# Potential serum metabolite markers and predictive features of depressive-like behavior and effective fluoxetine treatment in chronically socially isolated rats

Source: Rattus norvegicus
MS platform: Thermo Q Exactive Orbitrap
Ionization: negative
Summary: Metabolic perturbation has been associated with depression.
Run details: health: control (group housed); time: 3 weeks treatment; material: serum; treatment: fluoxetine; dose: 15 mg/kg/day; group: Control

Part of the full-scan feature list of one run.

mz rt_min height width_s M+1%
185.083 20.48 8.4e3 299 -
160.843 20.53 3.5e5 40 -
101.025 20.53 2.4e5 53 -
89.048 20.53 5.3e4 36 -
145.052 20.53 4.0e4 66 -
127.016 20.53 3.5e4 906 -
354.957 20.53 1.5e4 76 -
126.937 20.59 3.7e5 26 -
75.009 20.59 3.4e5 46 -
118.905 20.59 2.1e5 26 -
61.988 20.64 4.6e5 26 -
386.895 20.64 9.5e3 53 -
116.908 20.86 2.3e5 56 -
89.034 20.86 4.4e4 43 -
126.937 20.92 4.3e5 30 -
115.041 20.92 9.3e4 188 -
73.971 20.92 8.8e4 56 -
89.048 20.92 5.4e4 30 -
89.016 20.92 4.8e4 33 -
89.002 20.92 2.4e4 16 -
89.041 20.92 1.0e4 50 -
169.088 20.92 1.0e4 215 -
398.983 20.92 9.7e3 102 -
245.875 20.92 9.2e3 309 -
129.057 20.97 3.2e5 17 -
118.905 20.97 2.3e5 23 -
86.000 20.97 1.2e5 17 -
89.033 20.97 3.7e4 20 -
93.009 20.97 2.9e4 733 -
160.843 21.03 5.1e5 40 -
121.031 21.03 9.9e4 469 -
120.902 21.03 7.6e4 159 -
137.026 21.03 6.8e4 439 -
135.077 21.03 2.3e4 740 -
128.046 21.03 2.1e4 560 -
75.009 21.08 3.3e5 26 -
221.155 21.08 1.0e4 50 -
77.016 21.20 1.3e4 30 -
157.088 21.25 1.1e4 305 -
86.000 21.31 1.2e5 26 -
145.052 21.31 4.0e4 53 -
292.987 21.31 1.1e4 56 -
121.072 21.31 1.1e4 142 -
118.905 21.36 2.4e5 23 -
89.022 21.36 2.3e5 20 -
337.013 21.36 9.4e3 116 -
121.914 21.36 8.5e3 329 -
84.944 21.42 1.5e4 444 -
61.988 21.47 4.6e5 26 -
89.035 21.47 4.3e4 33 -
89.016 21.47 4.1e4 50 -
73.030 21.52 1.7e4 256 -
120.902 21.58 6.7e4 13 -
221.013 21.58 1.1e4 99 -
129.937 21.64 9.5e3 283 -
61.988 21.69 4.4e5 13 -
75.009 21.69 3.2e5 36 -
116.908 21.69 2.5e5 83 -
130.931 21.69 5.8e4 611 -
187.043 21.69 2.9e4 93 -
164.892 21.69 1.3e4 106 -
86.000 21.75 1.2e5 13 -
94.926 21.75 2.9e4 365 -
180.880 21.75 1.6e4 126 -
178.979 21.75 1.5e4 282 -
243.968 21.75 1.3e4 133 -
186.046 21.75 1.0e4 40 -
269.025 21.75 9.0e3 83 -
164.036 21.80 1.1e4 30 -
126.937 21.97 4.4e5 110 -
75.009 21.97 3.1e5 27 -
128.934 21.97 2.9e5 63 -
118.905 21.97 2.4e5 33 -
86.000 21.97 1.3e5 120 -
128.961 21.97 5.5e4 309 -
89.003 22.02 4.7e4 33 -
73.971 22.14 8.0e4 146 -
101.025 22.19 1.8e5 30 -
129.021 22.19 2.3e4 136 -
159.104 22.19 1.4e4 90 -
232.932 22.19 9.3e3 279 -
89.016 22.25 3.7e4 40 -
192.929 22.30 2.9e5 23 4
89.048 22.30 6.1e4 53 -
198.024 22.30 5.9e4 720 -
145.052 22.30 4.3e4 50 -
190.950 22.30 3.0e4 23 -
89.002 22.30 2.7e4 47 -
92.930 22.30 2.6e4 17 -
148.940 22.30 2.2e4 20 -
260.916 22.30 1.6e4 23 -
258.937 22.30 1.4e4 30 -
338.859 22.30 1.3e4 30 -
336.880 22.30 1.3e4 20 -
206.945 22.30 1.2e4 27 -
132.869 22.36 4.4e5 133 -
129.057 22.36 3.3e5 20 -
146.925 22.36 1.5e5 23 -
90.934 22.36 7.1e4 23 -
148.920 22.36 6.6e4 23 -
